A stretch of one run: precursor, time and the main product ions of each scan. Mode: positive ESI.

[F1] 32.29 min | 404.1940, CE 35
(385.8887, 999); (371.9521, 392); (360.2563, 214); (359.3909, 400); (349.1982, 214); (318.2837, 270); (278.1027, 164); (263.8105, 131); (257.1133, 157); (244.2832, 270); (242.2233, 302); (186.1068, 207); (162.2000, 164); (155.9287, 236)

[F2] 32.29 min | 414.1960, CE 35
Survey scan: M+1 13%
(396.3167, 999); (369.8143, 306); (368.3790, 414); (354.0127, 440); (350.0486, 218); (335.0849, 313); (333.1018, 241); (328.3542, 175); (311.3203, 466); (298.2927, 678); (294.1683, 795); (264.8888, 634); (228.9930, 532); (147.0940, 374)

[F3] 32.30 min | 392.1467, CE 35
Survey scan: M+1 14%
(374.2278, 55); (317.2224, 50); (263.0195, 186); (245.0797, 999)

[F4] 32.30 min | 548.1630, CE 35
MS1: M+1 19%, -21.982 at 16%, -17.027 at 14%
(530.2571, 122); (529.5546, 85); (512.7386, 959); (512.1109, 999); (510.8704, 91); (494.8964, 289); (493.8051, 45); (477.0403, 120); (336.9668, 415); (336.2544, 450); (319.1232, 319); (217.1201, 60); (215.0770, 179); (172.9594, 89)

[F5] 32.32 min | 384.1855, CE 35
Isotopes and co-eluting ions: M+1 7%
(367.3774, 999); (348.1312, 386); (338.3068, 541); (302.0368, 484); (282.2510, 650); (271.0849, 307); (252.3105, 376); (250.2302, 177); (248.8667, 193); (242.0296, 193); (241.2454, 177); (218.1339, 451); (209.0598, 410)

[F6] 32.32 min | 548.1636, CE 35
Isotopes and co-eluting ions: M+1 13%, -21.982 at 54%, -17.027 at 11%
(530.1351, 60); (529.2846, 33); (512.6140, 999); (511.8975, 324); (494.7396, 239); (493.8761, 31); (476.8691, 66); (336.8095, 352); (335.9226, 135); (319.0638, 304); (301.0072, 53); (217.0895, 70); (215.0334, 134); (172.9687, 68)

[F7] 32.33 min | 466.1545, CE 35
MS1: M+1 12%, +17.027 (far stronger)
(305.1469, 999); (286.2104, 34); (285.1256, 25); (284.1234, 22)

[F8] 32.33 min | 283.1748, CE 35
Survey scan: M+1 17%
(265.1953, 155); (239.0777, 161); (221.0431, 65); (195.0261, 196); (177.0667, 777); (133.0369, 999); (94.9504, 24); (89.0118, 552)

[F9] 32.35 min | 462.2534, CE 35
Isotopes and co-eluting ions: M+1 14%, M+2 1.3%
(445.0008, 42); (283.1565, 999)

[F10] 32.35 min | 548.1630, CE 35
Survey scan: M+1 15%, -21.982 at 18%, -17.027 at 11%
(530.3863, 49); (529.4639, 25); (512.5367, 999); (511.2971, 95); (494.7491, 121); (493.5875, 24); (476.8875, 74); (336.7910, 322); (335.8803, 100); (318.8693, 356); (300.7647, 26); (217.0519, 33); (215.0212, 97); (173.0047, 48)

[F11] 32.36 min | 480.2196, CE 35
(395.1012, 999); (377.2240, 530); (333.1383, 45); (248.1453, 99)

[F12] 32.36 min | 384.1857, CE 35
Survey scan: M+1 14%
(367.2847, 999); (366.1394, 423); (354.1977, 219); (347.3702, 205); (338.2369, 153); (318.9937, 182); (293.9249, 261); (292.2511, 330); (287.3200, 743); (226.1095, 123); (151.1452, 192)

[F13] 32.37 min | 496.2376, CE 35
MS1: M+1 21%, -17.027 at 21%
(479.2137, 208); (478.2976, 259); (465.1846, 71); (437.0445, 342); (421.3267, 62); (411.1046, 212); (407.2826, 121); (405.1372, 77); (375.4396, 73); (367.1241, 77); (349.1481, 72); (335.1746, 211); (334.1588, 999); (244.8156, 81)

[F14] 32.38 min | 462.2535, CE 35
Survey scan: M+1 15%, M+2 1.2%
(444.9050, 47); (283.1156, 999)

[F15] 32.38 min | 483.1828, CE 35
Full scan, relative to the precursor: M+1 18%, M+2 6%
(473.7576, 65); (465.2543, 107); (464.0883, 45); (438.8843, 56); (398.3997, 58); (397.0132, 210); (379.3474, 93); (377.1070, 57); (335.1938, 28); (329.2740, 36); (321.1451, 999); (284.0932, 24); (280.0199, 309); (262.2236, 67)

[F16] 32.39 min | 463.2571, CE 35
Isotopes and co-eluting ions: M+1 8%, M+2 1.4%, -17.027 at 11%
(445.9901, 59); (445.3014, 26); (284.2369, 999); (283.1707, 572); (177.0275, 22)

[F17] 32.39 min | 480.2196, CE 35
(395.1006, 999); (377.2600, 500); (333.1361, 44); (248.2580, 93)

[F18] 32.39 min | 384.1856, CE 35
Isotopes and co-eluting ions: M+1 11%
(382.2158, 195); (366.3314, 999); (348.2932, 187); (340.0756, 152); (320.3123, 178); (268.9704, 273); (268.1594, 152); (222.9636, 174); (205.7625, 142); (205.0063, 141)

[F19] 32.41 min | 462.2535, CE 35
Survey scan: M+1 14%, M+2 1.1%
(445.0204, 29); (283.2342, 999)

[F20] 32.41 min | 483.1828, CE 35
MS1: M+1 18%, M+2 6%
(465.0656, 100); (464.3139, 183); (405.1765, 32); (398.2195, 189); (397.3409, 216); (380.4172, 40); (379.3347, 128); (365.9743, 30); (362.3331, 63); (321.1972, 999); (280.2335, 239); (263.0314, 32); (204.1704, 43); (171.1510, 106)

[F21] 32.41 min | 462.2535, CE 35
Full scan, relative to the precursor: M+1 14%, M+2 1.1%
(445.9745, 76); (445.0208, 21); (284.1752, 999); (283.2896, 758); (177.0321, 21)

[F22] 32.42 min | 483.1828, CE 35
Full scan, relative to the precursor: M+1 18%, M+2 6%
(475.2309, 101); (467.0552, 168); (466.1966, 367); (465.4320, 163); (453.9574, 66); (440.3558, 104); (419.8004, 66); (322.2547, 601); (321.1951, 999); (262.8732, 91); (247.2030, 88); (233.1364, 94); (211.0269, 66); (188.2108, 66)

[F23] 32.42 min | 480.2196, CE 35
(395.0711, 999); (377.2340, 486); (333.1309, 49); (248.2078, 90)

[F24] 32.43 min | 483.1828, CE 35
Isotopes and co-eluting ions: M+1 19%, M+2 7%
(465.1819, 414); (464.2595, 222); (447.1665, 94); (439.2997, 149); (426.2627, 54); (398.2930, 164); (397.0684, 464); (395.8714, 102); (395.2049, 71); (380.3209, 168); (379.1459, 77); (321.1658, 999); (303.2806, 131); (280.2238, 96)

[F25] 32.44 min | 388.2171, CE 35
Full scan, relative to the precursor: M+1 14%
(209.0177, 999)

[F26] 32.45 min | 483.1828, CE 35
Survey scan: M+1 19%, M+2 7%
(467.2336, 141); (466.2330, 337); (449.2578, 99); (440.2082, 241); (422.2571, 75); (399.2171, 96); (379.2405, 86); (322.2614, 999); (321.2131, 857); (307.9435, 108); (244.2489, 144); (241.1002, 87); (217.8809, 90); (200.0955, 208)

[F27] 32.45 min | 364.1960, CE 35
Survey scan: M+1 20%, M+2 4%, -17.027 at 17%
(346.2102, 999); (336.9765, 655); (328.1241, 314); (323.6819, 284); (318.0685, 681); (298.1031, 234); (288.2215, 232); (261.9989, 213); (241.9911, 202); (202.1496, 889); (201.0452, 223); (184.8058, 212); (156.0667, 243); (125.0280, 377)

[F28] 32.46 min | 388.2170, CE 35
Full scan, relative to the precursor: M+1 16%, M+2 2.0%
(209.0214, 999)

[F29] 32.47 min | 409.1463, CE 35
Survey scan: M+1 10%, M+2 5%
(391.2215, 95); (365.1676, 34); (280.1479, 287); (279.0473, 999); (262.0063, 69); (261.1815, 54); (176.0698, 47)

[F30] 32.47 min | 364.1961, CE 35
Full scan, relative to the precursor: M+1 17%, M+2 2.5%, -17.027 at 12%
(347.3455, 160); (346.1100, 999); (337.1050, 120); (336.0547, 220); (332.1234, 73); (304.2035, 146); (302.1602, 260); (283.2562, 190); (281.0096, 112); (271.8216, 131); (262.1367, 94); (217.1149, 204); (201.2064, 142); (166.0510, 60)

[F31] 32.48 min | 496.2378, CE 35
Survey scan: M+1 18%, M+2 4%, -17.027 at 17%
(479.2340, 31); (478.2638, 190); (450.2272, 39); (438.9224, 29); (437.2228, 64); (421.1375, 24); (393.0832, 25); (367.1319, 33); (335.2479, 999); (334.1374, 81); (316.2348, 21); (306.1617, 23); (245.2150, 36)

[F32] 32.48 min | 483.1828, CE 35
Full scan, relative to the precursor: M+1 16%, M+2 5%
(472.5605, 376); (465.9977, 999); (440.1438, 539); (428.0417, 322); (427.3732, 547); (379.7069, 220); (355.0689, 342); (322.2866, 838); (321.2116, 918); (306.3701, 327); (304.2535, 258); (280.9421, 221); (263.2391, 285); (180.1973, 275)

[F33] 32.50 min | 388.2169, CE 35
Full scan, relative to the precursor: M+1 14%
(209.0356, 999)

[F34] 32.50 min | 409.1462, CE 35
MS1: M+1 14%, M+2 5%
(391.2423, 45); (365.1815, 23); (280.1854, 220); (279.0939, 999); (263.0162, 26); (262.0693, 79); (261.1112, 55); (176.1103, 67)

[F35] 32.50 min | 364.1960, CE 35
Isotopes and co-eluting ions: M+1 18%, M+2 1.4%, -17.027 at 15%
(355.0551, 579); (337.2186, 999); (335.0555, 424); (320.1252, 268); (318.1760, 859); (315.9349, 155); (307.9859, 171); (288.2411, 245); (284.1382, 105); (274.0044, 212); (272.2874, 113); (201.9609, 437); (201.0768, 276); (164.0638, 171)

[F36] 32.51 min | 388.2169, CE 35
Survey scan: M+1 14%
(371.8936, 48); (371.1730, 59); (345.2247, 44); (333.1190, 68); (210.0622, 999); (209.0398, 730)

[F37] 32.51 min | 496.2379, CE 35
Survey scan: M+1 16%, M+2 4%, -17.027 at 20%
(486.9502, 65); (478.2105, 44); (452.2230, 24); (450.3355, 24); (437.2348, 67); (367.3661, 22); (335.1013, 999); (334.0281, 51); (306.1962, 36)

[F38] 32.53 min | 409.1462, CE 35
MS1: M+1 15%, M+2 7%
(391.2666, 39); (390.3166, 22); (365.1715, 47); (364.1703, 27); (280.0106, 235); (279.0428, 999); (263.0365, 23); (262.0021, 65); (261.1824, 55); (176.1003, 49)

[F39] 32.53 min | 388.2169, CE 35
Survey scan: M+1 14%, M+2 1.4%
(371.9394, 50); (371.0833, 38); (345.2179, 46); (333.1820, 63); (210.0324, 999); (209.0469, 800)

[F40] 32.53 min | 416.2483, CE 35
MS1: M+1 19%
(209.0583, 999)

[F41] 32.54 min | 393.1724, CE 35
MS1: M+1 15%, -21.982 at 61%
(264.0628, 22); (262.9763, 34); (246.0971, 110); (245.0338, 122); (232.0836, 55); (231.0312, 999)

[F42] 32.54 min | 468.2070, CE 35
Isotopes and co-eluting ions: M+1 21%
(450.1293, 95); (432.3741, 62); (414.9656, 46); (414.2890, 35); (403.1755, 61); (362.2926, 41); (347.0764, 88); (336.1527, 32); (307.2579, 166); (306.1877, 999); (305.2187, 751); (296.7096, 24); (277.0706, 36); (167.0057, 26)

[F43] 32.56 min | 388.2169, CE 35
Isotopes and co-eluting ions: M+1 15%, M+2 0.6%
(371.9594, 40); (371.1794, 35); (345.1939, 28); (333.0610, 64); (210.1588, 999); (209.0968, 794)

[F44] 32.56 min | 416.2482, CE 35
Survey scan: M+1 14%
(209.0928, 999)

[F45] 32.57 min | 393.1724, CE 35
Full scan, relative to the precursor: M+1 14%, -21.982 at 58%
(263.0044, 36); (246.1624, 91); (245.0755, 175); (232.1606, 35); (231.0785, 999)

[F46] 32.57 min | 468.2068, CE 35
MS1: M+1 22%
(451.2652, 75); (450.2025, 108); (424.1657, 54); (415.1461, 64); (405.2059, 37); (397.0034, 138); (369.2491, 37); (347.1970, 107); (335.9312, 35); (307.3183, 91); (306.2194, 999); (305.1139, 566); (282.3319, 35); (277.3024, 48)

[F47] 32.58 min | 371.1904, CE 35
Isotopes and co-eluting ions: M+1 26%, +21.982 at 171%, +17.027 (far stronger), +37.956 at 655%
(361.9482, 245); (355.1599, 121); (353.1505, 999); (336.1431, 88); (335.0692, 149); (325.1635, 140); (323.2471, 103); (313.1569, 84); (311.1523, 118); (251.1213, 92); (242.1062, 166); (208.9988, 118); (203.0839, 481); (133.0081, 86)

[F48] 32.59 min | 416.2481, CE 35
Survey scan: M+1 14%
(209.0236, 999); (133.0504, 21)

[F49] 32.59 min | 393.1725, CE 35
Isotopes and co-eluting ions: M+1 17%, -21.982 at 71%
(264.0773, 22); (263.0148, 33); (246.1041, 143); (245.0603, 123); (232.0672, 43); (231.0775, 999)

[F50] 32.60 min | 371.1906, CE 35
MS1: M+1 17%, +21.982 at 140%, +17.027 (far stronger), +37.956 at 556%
(354.1048, 87); (353.1833, 999); (328.0659, 80); (327.1042, 177); (313.1821, 120); (299.1615, 107); (250.7516, 188); (224.1373, 121); (209.1695, 159); (203.0297, 443); (191.1557, 243); (170.9963, 66); (154.0995, 89); (131.9751, 92)

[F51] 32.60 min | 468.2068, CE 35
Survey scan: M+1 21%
(451.1161, 64); (450.2859, 230); (434.2102, 53); (415.0443, 185); (396.9619, 234); (378.2165, 59); (376.6650, 99); (347.3517, 94); (336.3975, 63); (307.2505, 44); (306.1717, 999); (305.0886, 333); (205.2488, 53); (167.0010, 38)

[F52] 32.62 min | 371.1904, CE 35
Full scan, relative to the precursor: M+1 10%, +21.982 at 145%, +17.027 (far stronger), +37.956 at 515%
(353.2026, 999); (339.3687, 107); (335.2804, 103); (327.1369, 83); (325.2486, 97); (309.1419, 133); (307.1139, 98); (295.2775, 98); (265.3034, 67); (209.1380, 477); (208.0278, 220); (203.1101, 656); (179.0477, 186); (114.0654, 107)

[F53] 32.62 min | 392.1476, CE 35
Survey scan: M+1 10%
(374.2023, 35); (348.2523, 35); (347.1486, 41); (317.2100, 44); (263.0520, 197); (245.0648, 999); (231.0554, 572); (148.9725, 35)

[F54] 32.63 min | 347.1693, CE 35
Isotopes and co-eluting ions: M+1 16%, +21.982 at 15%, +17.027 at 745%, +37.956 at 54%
(331.2068, 48); (330.1476, 57); (329.1285, 999); (315.0895, 57); (311.2036, 404); (301.1421, 125); (287.1454, 326); (243.1235, 69); (185.0475, 546); (166.9549, 132); (157.0341, 108); (139.0891, 219); (126.9792, 82); (125.1214, 49)

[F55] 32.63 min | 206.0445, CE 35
(187.9255, 999); (159.9410, 22)

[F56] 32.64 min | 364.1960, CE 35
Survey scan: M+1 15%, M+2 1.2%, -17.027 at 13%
(347.6773, 174); (347.0434, 999); (342.8299, 237); (337.1375, 284); (321.1049, 362); (312.0850, 300); (285.1246, 121); (275.3166, 116); (265.0073, 111); (260.2658, 199); (203.1418, 406); (191.9442, 121); (189.1651, 197); (185.1612, 228)

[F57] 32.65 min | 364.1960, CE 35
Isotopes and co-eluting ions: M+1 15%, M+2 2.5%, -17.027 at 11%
(347.2160, 999); (319.3044, 85); (317.8990, 66); (308.1509, 41); (306.0859, 32); (283.2799, 56); (267.0510, 46); (262.9309, 40); (216.9604, 36); (192.9972, 85); (189.0178, 337); (183.1150, 56); (166.9080, 70); (165.1774, 32)

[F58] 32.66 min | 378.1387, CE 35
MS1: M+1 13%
(359.2366, 108); (349.4223, 100); (342.1879, 153); (334.2629, 999); (332.3199, 560); (282.3313, 102); (249.1000, 110); (248.0856, 231); (233.1945, 82); (231.1729, 430); (230.0834, 96); (216.0752, 78); (210.9305, 70); (172.0926, 208)

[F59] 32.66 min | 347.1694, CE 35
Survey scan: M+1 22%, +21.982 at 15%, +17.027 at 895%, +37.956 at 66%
(329.0889, 999); (315.0800, 47); (311.1163, 544); (303.2201, 64); (301.1471, 77); (287.0972, 390); (233.0269, 54); (184.9852, 513); (167.0741, 153); (156.8611, 134); (138.9677, 278); (127.0900, 81); (110.9960, 66); (108.9561, 76)

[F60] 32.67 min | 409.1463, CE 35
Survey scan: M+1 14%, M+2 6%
(395.0263, 166); (392.3205, 809); (391.2625, 111); (366.0112, 793); (348.2751, 118); (326.0325, 209); (290.0734, 152); (281.0529, 479); (280.2649, 396); (269.8806, 103); (264.1702, 145); (248.2573, 567); (247.3103, 999); (182.8715, 124)

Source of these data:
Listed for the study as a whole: Petroselinum crispum, blank sample
Instrument: LTQ-FT (Thermo Fisher Scientific)
Run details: tissue: shoot; treatment: greenhouse grown; cultivar: Paramount; organism: Petroselinum crispum
Data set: LC-MS analysis of parsley
